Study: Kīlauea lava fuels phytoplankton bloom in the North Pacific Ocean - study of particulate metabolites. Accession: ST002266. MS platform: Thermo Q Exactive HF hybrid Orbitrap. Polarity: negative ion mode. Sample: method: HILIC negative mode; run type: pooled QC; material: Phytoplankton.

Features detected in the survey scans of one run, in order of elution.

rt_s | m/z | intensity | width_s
5 | 72.992 | 3.5e5 | 9
5 | 98.024 | 3.5e5 | 15
5 | 72.008 | 3.3e5 | 4
5 | 87.008 | 2.7e5 | 7
5 | 115.039 | 2.6e5 | 9
5 | 96.008 | 2.4e5 | 7
5 | 65.997 | 1.9e5 | 6
5 | 145.051 | 1.8e5 | 3
5 | 114.019 | 1.5e5 | 5
5 | 94.029 | 1.3e5 | 6
5 | 112.985 | 1.3e5 | 10
5 | 112.003 | 9.2e4 | 4
5 | 110.024 | 7.8e4 | 4
5 | 125.023 | 6.0e4 | 6
5 | 112.987 | 5.5e4 | 5
8 | 100.925 | 3.3e5 | 6
8 | 117.018 | 2.0e5 | 11
8 | 196.885 | 1.9e5 | 6
8 | 165.019 | 1.9e5 | 7
8 | 88.003 | 1.8e5 | 12
8 | 115.003 | 1.2e5 | 16
9 | 75.008 | 3.5e5 | 9
9 | 198.023 | 1.7e5 | 10
9 | 101.023 | 1.5e5 | 12
9 | 89.023 | 1.2e5 | 62
9 | 170.027 | 8.1e4 | 6
9 | 129.055 | 7.6e4 | 7
9 | 328.017 | 2.6e5 | 6
9 | 60.869 | 2.6e5 | 4
9 | 292.837 | 2.5e5 | 6
9 | 138.910 | 1.5e5 | 8
9 | 246.057 | 1.2e5 | 7
9 | 280.265 | 1.1e5 | 65
10 | 228.070 | 3.0e5 | 46
10 | 112.998 | 2.6e5 | 10
10 | 98.955 | 1.5e5 | 8
10 | 244.020 | 1.1e5 | 14
10 | 256.846 | 7.9e4 | 4
11 | 92.049 | 2.3e5 | 27
11 | 273.883 | 1.6e5 | 10
11 | 169.833 | 1.2e5 | 44
11 | 60.975 | 8.6e4 | 8
11 | 224.039 | 8.3e4 | 14
12 | 61.027 | 1.7e5 | 13
13 | 192.911 | 2.2e5 | 11
13 | 60.957 | 1.9e5 | 22
13 | 146.024 | 6.2e4 | 15
15 | 61.017 | 1.9e5 | 39
15 | 132.867 | 1.4e5 | 17
15 | 227.781 | 1.4e5 | 13
15 | 308.049 | 1.1e5 | 27
15 | 172.007 | 1.0e5 | 37
15 | 61.005 | 9.9e4 | 12
15 | 98.955 | 8.6e4 | 12
15 | 212.873 | 8.0e4 | 5
16 | 196.903 | 1.8e5 | 10
17 | 336.328 | 1.9e5 | 26
17 | 61.036 | 1.7e5 | 26
17 | 350.861 | 8.8e4 | 7
18 | 167.836 | 1.4e5 | 13
18 | 238.870 | 1.2e5 | 20
19 | 256.086 | 9.9e4 | 34
20 | 148.112 | 8.3e4 | 12
20 | 137.027 | 5.9e4 | 8
21 | 109.941 | 6.3e4 | 13
21 | 194.940 | 5.7e4 | 6
22 | 61.027 | 1.8e5 | 36
23 | 240.871 | 1.4e5 | 42
23 | 118.941 | 7.0e4 | 11
24 | 60.980 | 1.2e5 | 30
25 | 174.954 | 6.5e4 | 7
26 | 60.979 | 8.6e4 | 23
26 | 268.072 | 7.6e4 | 25
27 | 346.872 | 6.9e4 | 8
28 | 235.121 | 1.3e5 | 94
28 | 227.057 | 9.7e4 | 33
29 | 60.974 | 1.2e5 | 25
30 | 237.871 | 9.4e4 | 18
31 | 60.869 | 3.2e5 | 12
31 | 250.145 | 9.1e4 | 27
31 | 157.012 | 8.5e4 | 20
31 | 125.899 | 6.5e4 | 35
32 | 64.000 | 9.2e4 | 12
32 | 165.019 | 8.7e4 | 8
33 | 98.955 | 7.4e4 | 6
35 | 129.091 | 6.6e4 | 7
35 | 100.039 | 5.8e4 | 15
35 | 103.039 | 2.4e5 | 47
36 | 61.003 | 1.7e5 | 7
37 | 138.019 | 1.4e5 | 21
37 | 211.282 | 9.3e4 | 54
38 | 256.236 | 2.8e5 | 142
39 | 206.046 | 8.5e4 | 10
40 | 227.770 | 1.4e5 | 32
41 | 283.629 | 9.7e4 | 108
42 | 60.947 | 1.9e5 | 53
42 | 325.185 | 6.9e4 | 13
43 | 60.869 | 3.4e5 | 11
43 | 265.148 | 1.0e5 | 14
43 | 212.873 | 1.0e5 | 44
